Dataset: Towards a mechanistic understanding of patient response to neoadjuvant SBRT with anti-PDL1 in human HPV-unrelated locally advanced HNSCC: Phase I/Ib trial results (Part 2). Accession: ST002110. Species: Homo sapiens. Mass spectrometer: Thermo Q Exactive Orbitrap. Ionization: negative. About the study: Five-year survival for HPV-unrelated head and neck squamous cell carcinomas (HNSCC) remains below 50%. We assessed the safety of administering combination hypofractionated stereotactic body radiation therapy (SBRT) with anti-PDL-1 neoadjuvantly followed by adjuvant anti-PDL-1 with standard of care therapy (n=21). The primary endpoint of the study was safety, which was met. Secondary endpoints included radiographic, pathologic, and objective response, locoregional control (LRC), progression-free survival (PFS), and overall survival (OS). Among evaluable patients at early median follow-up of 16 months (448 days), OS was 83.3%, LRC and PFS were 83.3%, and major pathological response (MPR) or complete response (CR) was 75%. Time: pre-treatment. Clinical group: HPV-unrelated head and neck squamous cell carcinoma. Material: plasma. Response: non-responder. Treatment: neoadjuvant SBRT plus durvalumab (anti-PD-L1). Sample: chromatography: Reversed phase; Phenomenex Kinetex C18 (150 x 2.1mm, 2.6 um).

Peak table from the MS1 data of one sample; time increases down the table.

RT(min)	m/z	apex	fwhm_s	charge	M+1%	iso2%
3.83	950.140	1.3e4	3	-	-	-
3.83	203.947	1.3e4	4	-	-	-
3.84	580.326	1.1e5	4	1	32	-
3.84	568.362	1.0e5	7	1	28	-
3.84	237.871	9.3e4	16	-	-	-
3.84	171.138	7.9e4	4	-	-	-
3.84	593.479	4.3e4	5	1	42	-
3.84	354.852	3.6e4	5	-	-	-
3.84	273.207	2.5e4	5	-	-	-
3.84	245.175	2.3e4	5	-	-	-
3.84	316.890	2.2e4	11	-	-	-
3.84	135.044	2.0e4	27	-	-	-
3.84	275.879	1.6e4	2	-	-	-
3.84	433.235	1.6e4	5	-	-	-
3.84	161.008	1.5e4	7	-	-	-
3.84	257.212	1.4e4	4	-	-	-
3.84	179.944	1.2e4	3	-	-	-
3.84	167.019	1.2e4	11	-	-	-
3.85	116.933	2.0e5	8	-	-	-
3.85	240.870	1.3e5	19	-	-	-
3.85	178.944	1.2e5	5	-	-	-
3.85	199.896	1.1e5	3	-	-	-
3.85	238.870	9.3e4	18	-	-	-
3.85	278.870	8.0e4	3	-	-	-
3.85	277.874	7.0e4	7	-	-	-
3.85	239.871	5.5e4	18	-	-	-
3.85	147.029	5.2e4	13	-	-	-
3.85	584.357	4.6e4	6	1	42	-
3.85	818.554	3.6e4	5	1	46	-
3.85	240.908	3.6e4	5	-	-	-
3.85	202.902	3.6e4	9	-	-	-
3.85	287.222	2.6e4	4	-	-	-
3.85	262.819	2.2e4	8	-	-	-
3.85	99.970	2.0e4	5	-	-	-
3.85	158.992	1.9e4	5	-	-	-
3.85	93.000	1.8e4	10	-	-	-
3.85	279.870	1.6e4	3	-	-	-
3.85	257.139	1.2e4	2	-	-	-
3.85	378.241	1.2e5	6	1	17	-
3.85	242.872	5.2e4	16	-	-	-
